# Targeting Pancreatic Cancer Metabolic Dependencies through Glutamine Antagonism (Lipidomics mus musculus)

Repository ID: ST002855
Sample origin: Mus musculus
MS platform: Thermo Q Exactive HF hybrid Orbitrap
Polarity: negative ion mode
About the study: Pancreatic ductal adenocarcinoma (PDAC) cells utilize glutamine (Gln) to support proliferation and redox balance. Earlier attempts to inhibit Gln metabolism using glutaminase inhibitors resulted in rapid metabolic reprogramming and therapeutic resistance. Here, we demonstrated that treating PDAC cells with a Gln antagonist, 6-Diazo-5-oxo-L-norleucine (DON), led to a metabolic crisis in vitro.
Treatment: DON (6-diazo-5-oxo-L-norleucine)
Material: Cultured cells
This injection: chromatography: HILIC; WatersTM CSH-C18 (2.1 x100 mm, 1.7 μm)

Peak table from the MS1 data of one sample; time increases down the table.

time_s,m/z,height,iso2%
1159,424.1302,5.9e3,-
1159,400.0943,5.9e3,-
1160,682.9411,5.2e4,-
1160,387.9791,2.3e4,-
1160,362.9110,1.6e4,-
1160,378.9423,1.5e4,-
1160,350.9698,1.4e4,-
1160,424.7838,1.2e4,-
1160,1180.8976,1.2e4,-
1160,374.9470,9.8e3,-
1160,849.9304,9.7e3,-
1160,433.9847,9.3e3,-
1160,478.8669,8.9e3,-
1160,537.9039,8.3e3,-
1160,1015.9162,7.6e3,-
1160,364.7987,7.3e3,-
1160,371.9840,7.3e3,-
1160,402.0309,7.2e3,-
1160,385.0947,7.1e3,-
1160,374.9835,6.8e3,-
1160,406.7933,6.1e3,-
1160,417.9533,6.0e3,-
1160,372.1118,5.9e3,-
1161,516.9550,3.6e4,-
1161,376.9268,1.1e4,-
1161,535.8882,1.0e4,-
1161,360.9323,9.7e3,-
1161,430.9845,8.9e3,-
1161,373.9997,8.8e3,-
1161,357.9321,8.6e3,-
1161,390.9786,8.1e3,-
1161,361.9480,8.0e3,-
1161,505.8776,7.9e3,-
1161,371.9477,7.2e3,-
1161,554.7191,7.1e3,-
1163,359.9478,3.2e4,-
1163,373.9633,1.4e4,-
1163,388.9623,9.7e3,-
1163,549.9403,9.0e3,-
1163,521.8727,8.4e3,-
1163,388.9744,8.1e3,-
1163,404.9694,7.2e3,-
1163,521.9089,6.6e3,-
1163,385.9634,6.5e3,-
1163,390.9426,6.5e3,-
1163,434.0211,6.4e3,-
1163,462.0162,6.4e3,-
1163,430.9972,6.0e3,-
1163,445.0003,5.9e3,-
1164,375.9426,6.5e4,17
1164,389.9947,6.4e4,-
1164,404.0102,4.6e4,-
1164,391.9740,3.8e4,-
1164,375.9789,3.3e4,-
1164,405.9896,2.4e4,-
1164,403.9739,2.3e4,-
1164,420.0054,2.1e4,-
1164,417.9898,1.6e4,-
1164,361.9271,1.5e4,-
1164,405.9533,1.5e4,-
1164,434.9925,1.4e4,-
1164,362.1278,1.4e4,-
1164,386.1151,1.4e4,-
1164,387.9630,1.3e4,-
1164,436.0004,1.3e4,-
1164,384.1357,1.2e4,-
1164,391.9377,1.2e4,-
1164,384.0996,1.2e4,-
1164,374.1150,1.2e4,-
1164,406.0107,1.1e4,-
1164,535.9248,1.1e4,-
1164,401.9583,1.1e4,-
1164,450.0161,1.1e4,-
1164,398.1149,1.0e4,-
1164,385.1310,1.0e4,-
1164,418.9979,1.0e4,-
1164,393.9535,1.0e4,-
1164,375.9627,9.5e3,-
1164,410.7889,9.4e3,-
1164,370.0836,9.4e3,-
1164,358.0966,9.2e3,-
1164,370.0959,9.1e3,-
1164,356.0681,8.7e3,-
1164,432.0052,8.1e3,-
1164,418.0260,8.1e3,-
1164,374.9585,8.0e3,-
1164,417.0060,7.7e3,-
1164,427.1414,7.7e3,-
1164,432.1567,7.5e3,-
1164,414.1099,7.3e3,-
1164,398.1266,7.1e3,-
1164,402.9658,7.0e3,-
1164,406.9845,7.0e3,-
1164,433.0133,6.7e3,-
1164,359.0918,6.6e3,-
1164,357.1127,6.6e3,-
1164,388.0155,6.5e3,-
1164,425.1261,6.4e3,-
1164,403.9947,6.4e3,-
1164,365.1044,6.4e3,-
1164,492.0262,6.4e3,-
1164,393.1354,5.8e3,-
1166,361.1198,3.0e4,-
1166,356.1044,2.0e4,-
1166,359.1042,2.0e4,-
1166,453.7864,1.9e4,-
1166,391.9949,1.8e4,-
1166,377.1146,1.8e4,-
1166,378.1225,1.6e4,-
1166,375.1353,1.6e4,-
1166,391.9587,1.5e4,-
1166,482.7888,1.5e4,-
1166,364.1068,1.5e4,-
1166,400.1306,1.5e4,-
1166,370.1200,1.4e4,-
1166,373.1198,1.4e4,-
1166,449.0081,1.4e4,-
1166,414.1464,1.4e4,-
1166,355.1205,1.4e4,-
1166,372.0994,1.3e4,-
1166,363.9428,1.3e4,-
1166,368.1043,1.2e4,-
1166,442.1775,1.2e4,-
1166,358.0837,1.2e4,-
1166,402.1464,1.2e4,-
1166,377.1385,1.2e4,-
1166,484.7895,1.1e4,-
1166,388.1310,1.1e4,-
1166,354.0888,1.1e4,-
1166,412.1307,1.1e4,-
1166,416.1621,1.0e4,-
1166,448.0005,1.0e4,-
1166,372.1359,1.0e4,-
1166,358.1202,1.0e4,-
1166,371.1042,1.0e4,-
1166,371.1152,1.0e4,-
1166,357.0997,9.9e3,-
1166,357.0886,9.9e3,-
1166,399.1468,9.8e3,-
1166,444.1568,9.7e3,-
1166,407.9690,9.5e3,-
1166,360.0994,9.5e3,-
1166,430.1411,9.4e3,-
1166,393.9739,9.4e3,-
1166,398.1513,9.2e3,-
1166,383.1154,9.1e3,-
1166,360.1122,9.1e3,-
1166,410.1514,9.0e3,-
1166,377.9792,9.0e3,-
1166,460.1881,8.9e3,-
1166,415.1420,8.8e3,-
1166,387.1107,8.8e3,-
1166,426.1465,8.7e3,-
1166,387.9991,8.4e3,-
1166,376.1308,8.2e3,-
1166,440.1617,8.2e3,-
1166,385.1201,8.2e3,-
1166,357.1248,8.1e3,-
1166,430.1774,8.1e3,-
1166,389.1512,8.0e3,-
1166,456.1568,7.5e3,-
1166,416.1257,7.5e3,-
1166,421.9848,7.4e3,-
1166,472.1879,7.3e3,-
1166,418.1414,7.3e3,-
1166,447.0289,7.2e3,-
1166,412.1669,7.0e3,-
1166,420.9772,6.6e3,-
1166,446.1723,6.6e3,-
1166,396.1356,6.5e3,-
1166,360.0881,6.5e3,-
1166,420.1569,6.5e3,-
1166,354.1252,6.2e3,-
1167,401.1633,3.7e4,-
1167,352.8538,2.6e4,-
1167,363.0990,1.7e4,-
1167,358.9172,1.5e4,-
1167,391.1304,1.5e4,-
1167,375.0992,1.4e4,-
1167,405.1461,1.2e4,-
1167,373.0835,1.2e4,-
1167,387.0993,1.2e4,-
1167,419.1617,1.0e4,-
1167,401.1149,8.6e3,-
1167,407.1254,8.6e3,-
1170,374.2550,2.9e4,-
1170,423.2348,2.2e4,-
1171,422.2398,6.9e4,-
1171,390.2500,6.9e4,-
1171,393.2495,6.8e4,-
1171,408.2240,6.7e4,-
1171,418.2449,6.6e4,-
1171,377.2545,6.6e4,-
1171,434.2396,6.5e4,-
1171,357.1921,6.5e4,-
1171,367.1973,6.5e4,-
1171,356.2080,6.5e4,-
1171,388.2343,6.5e4,-
1171,353.2181,6.4e4,-
1171,437.2393,6.4e4,-
